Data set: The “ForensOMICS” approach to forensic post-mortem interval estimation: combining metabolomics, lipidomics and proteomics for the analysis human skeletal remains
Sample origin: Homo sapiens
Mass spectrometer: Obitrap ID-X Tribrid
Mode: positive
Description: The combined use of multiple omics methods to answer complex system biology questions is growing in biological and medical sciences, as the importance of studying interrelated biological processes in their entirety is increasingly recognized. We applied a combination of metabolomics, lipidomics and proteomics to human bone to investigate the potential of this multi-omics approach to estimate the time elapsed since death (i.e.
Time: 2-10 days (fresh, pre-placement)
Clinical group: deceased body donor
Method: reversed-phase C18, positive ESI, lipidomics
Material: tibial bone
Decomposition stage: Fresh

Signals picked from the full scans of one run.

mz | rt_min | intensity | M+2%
709.517 | 9.43 | 1.0e6 | -
848.699 | 9.43 | 1.0e6 | -
832.703 | 9.44 | 2.5e6 | -
882.736 | 9.44 | 6.0e5 | -
959.753 | 9.44 | 4.1e5 | -
916.761 | 9.44 | 4.1e5 | -
771.613 | 9.45 | 2.4e6 | 21
1008.842 | 9.45 | 2.1e6 | -
826.712 | 9.45 | 1.5e6 | -
912.761 | 9.45 | 1.5e6 | -
855.670 | 9.45 | 1.2e6 | -
883.700 | 9.46 | 1.0e6 | -
846.719 | 9.47 | 2.5e6 | -
985.769 | 9.47 | 7.4e5 | -
888.732 | 9.47 | 5.4e5 | -
943.757 | 9.47 | 4.3e5 | -
828.726 | 9.47 | 3.7e5 | -
788.611 | 9.49 | 3.7e5 | -
833.243 | 9.50 | 1.1e6 | 44
856.672 | 9.50 | 3.7e5 | -
1006.829 | 9.50 | 3.0e6 | -
854.744 | 9.50 | 2.0e6 | 13
819.691 | 9.50 | 1.6e6 | -
832.242 | 9.50 | 1.2e6 | -
848.733 | 9.50 | 8.7e5 | -
837.737 | 9.50 | 7.3e5 | -
1011.785 | 9.50 | 6.9e5 | -
493.391 | 9.50 | 5.7e5 | -
841.692 | 9.50 | 3.9e5 | -
629.470 | 9.50 | 3.9e5 | -
980.812 | 9.51 | 2.9e6 | -
808.703 | 9.51 | 2.1e6 | -
1034.861 | 9.51 | 1.7e6 | -
797.628 | 9.51 | 1.7e6 | -
966.832 | 9.51 | 1.3e6 | -
1009.847 | 9.51 | 1.2e6 | -
513.421 | 9.51 | 9.6e5 | -
843.585 | 9.51 | 7.6e5 | -
466.412 | 9.51 | 6.7e5 | -
578.080 | 9.51 | 5.4e5 | -
